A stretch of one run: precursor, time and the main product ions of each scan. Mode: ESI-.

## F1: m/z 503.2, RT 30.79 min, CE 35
485.0 39
459.2 5
458.3 5
456.8 25
443.3 8
417.3 5
413.1 16
412.4 14
411.5 5
397.4 5
340.8 36
327.5 7
323.2 100
311.3 5
305.1 5
281.1 7
263.0 15
252.0 10
249.1 5
221.0 14
179.0 81
161.1 39

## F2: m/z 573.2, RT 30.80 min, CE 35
555.3 1
537.2 1
529.1 5
527.3 100
523.3 1
503.5 1
498.3 4
491.9 3
485.2 1
483.0 2
473.9 1
457.5 1
437.3 1
427.5 1
411.4 3
351.1 1
349.0 1
304.1 1

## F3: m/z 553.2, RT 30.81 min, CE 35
523.4 2
507.3 100
493.4 1
463.2 2
391.2 2
373.4 2

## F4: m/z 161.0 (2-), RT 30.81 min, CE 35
146.1 2
143.0 64
141.1 4
133.0 34
131.0 100
129.0 6
125.1 3
116.9 3
114.9 5
112.9 80
100.8 60
98.9 8
96.9 21
88.9 44
86.8 14
84.9 12
83.0 9
81.0 2
77.0 8
73.0 41
70.9 14
58.8 9

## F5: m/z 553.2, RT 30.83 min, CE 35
535.3 1
523.4 4
517.1 2
507.3 100
479.4 2
463.2 3
391.4 1
301.1 2
167.1 1

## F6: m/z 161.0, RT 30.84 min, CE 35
161.2 5
145.9 8
143.0 53
133.0 30
132.0 8
130.9 99
128.8 4
116.9 21
114.9 17
113.0 100
102.9 7
100.9 75
98.9 6
97.0 59
88.9 17
87.1 14
83.0 3
74.9 12
73.1 30
70.9 14
58.7 2

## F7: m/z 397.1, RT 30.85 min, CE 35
379.2 9
369.3 3
365.1 2
353.0 3
351.1 70
336.9 2
331.2 2
323.1 100
307.1 4
301.1 1
299.3 2
291.3 1
287.2 1
273.3 1
247.1 4
246.3 6
235.1 1
233.1 1
220.3 2
160.7 1

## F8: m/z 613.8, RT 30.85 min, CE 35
596.3 84
595.2 83
584.7 22
583.3 26
569.2 100
568.2 34
567.2 93
553.1 43
524.0 22
523.1 25
515.5 23
497.5 49
477.2 20
461.0 22
451.3 69
450.0 19
433.1 19
431.3 30
390.3 44
357.3 36
271.1 60
180.2 17

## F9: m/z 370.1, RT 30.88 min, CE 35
324.1 100
323.2 35

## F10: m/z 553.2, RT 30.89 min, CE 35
535.5 4
534.6 4
523.4 4
509.4 4
507.3 100
491.3 1
450.8 1
395.3 1
391.1 2
389.5 2
373.4 3
354.0 2
277.0 1
229.1 1

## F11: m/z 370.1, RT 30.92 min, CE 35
324.2 100
323.2 55

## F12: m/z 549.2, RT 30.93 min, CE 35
519.2 3
510.8 10
506.0 3
504.3 100
503.3 13
502.5 3
490.3 3
488.3 4
487.1 4
484.1 3
469.1 3
467.4 4
460.2 10
459.5 7
454.3 3
441.0 7
404.1 3
394.1 7
388.2 6
387.2 4
374.3 6
370.2 6

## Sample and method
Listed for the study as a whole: food metagenome, blank sample
MS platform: LTQ-FT (Thermo Fisher Scientific)
This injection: organism: food metagenome; food: Honey
Data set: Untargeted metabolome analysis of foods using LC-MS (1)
